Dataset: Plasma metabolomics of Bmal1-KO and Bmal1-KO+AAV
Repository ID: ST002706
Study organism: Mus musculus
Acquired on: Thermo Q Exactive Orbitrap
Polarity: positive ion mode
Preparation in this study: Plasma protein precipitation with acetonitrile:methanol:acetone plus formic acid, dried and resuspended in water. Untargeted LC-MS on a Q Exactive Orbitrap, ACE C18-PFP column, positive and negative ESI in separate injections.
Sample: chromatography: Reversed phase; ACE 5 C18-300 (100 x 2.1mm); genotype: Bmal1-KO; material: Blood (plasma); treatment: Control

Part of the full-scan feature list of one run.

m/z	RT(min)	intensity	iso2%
235.169	14.32	2.1e6	1
482.323	14.62	3.0e6	5
524.370	14.67	8.9e6	6
546.352	14.67	1.4e6	6
369.350	14.79	6.5e6	5
834.599	14.79	2.7e6	17
758.568	14.79	2.4e6	-
760.582	14.79	1.4e6	12
810.598	14.79	1.3e6	-
313.142	14.82	1.9e6	3
104.107	14.82	1.6e6	-
279.158	14.82	4.1e6	2
149.023	14.82	3.9e6	1
205.085	14.82	2.3e6	2
482.404	14.83	1.2e6	-
546.351	14.86	3.8e6	6
524.370	14.87	9.9e7	6
310.161	14.88	1.9e6	-
438.378	14.89	1.7e6	-
550.385	14.96	4.2e6	6
394.352	14.96	1.7e6	4
104.107	14.97	1.7e6	-
350.325	15.05	1.2e6	3
110.020	15.16	8.9e6	-
199.169	15.16	1.5e6	-
98.512	15.17	3.3e6	-
355.283	15.23	7.0e6	3
263.236	15.23	2.2e6	2
337.272	15.23	2.1e6	3
182.985	15.26	1.1e6	-
355.283	15.40	1.5e6	4
538.385	15.50	1.1e6	-
329.246	15.84	2.3e6	3
426.356	15.90	1.2e6	4
357.299	16.06	5.2e6	3
305.246	16.06	2.0e6	3
339.288	16.06	1.7e6	3
315.252	16.13	1.4e6	3
282.278	16.17	1.6e6	2
552.401	16.28	1.7e6	6
281.247	16.32	1.3e6	1
808.580	16.33	4.2e6	-
434.228	16.47	4.2e6	5
787.602	16.75	7.0e6	-
226.179	16.81	2.5e6	-
228.195	16.81	3.3e6	1
338.340	16.83	4.2e7	3
111.020	16.83	4.1e6	-
112.018	16.85	1.6e6	-
83.061	16.85	1.2e7	-
786.598	16.93	1.4e7	-
788.605	16.93	2.1e6	-
118.086	17.00	4.6e6	-
228.195	17.00	2.3e6	-
113.071	17.01	8.4e6	-
98.071	17.01	1.6e6	-
140.081	17.02	1.1e7	-
163.097	17.02	3.0e6	-
197.103	17.02	1.9e6	-
156.076	17.02	1.3e6	-
100.063	17.02	1.6e7	-
139.074	17.03	3.5e6	-
124.087	17.03	2.2e8	-
99.055	17.03	9.4e6	-
179.092	17.03	9.0e6	-
81.045	17.03	5.5e6	-
112.051	17.03	4.1e6	-
125.084	17.03	2.1e6	-
136.087	17.03	1.3e6	8
149.082	17.03	1.2e6	-
72.069	17.03	2.5e6	-
85.040	17.04	7.5e6	-
123.079	17.05	1.0e8	-
82.053	17.05	2.1e7	11
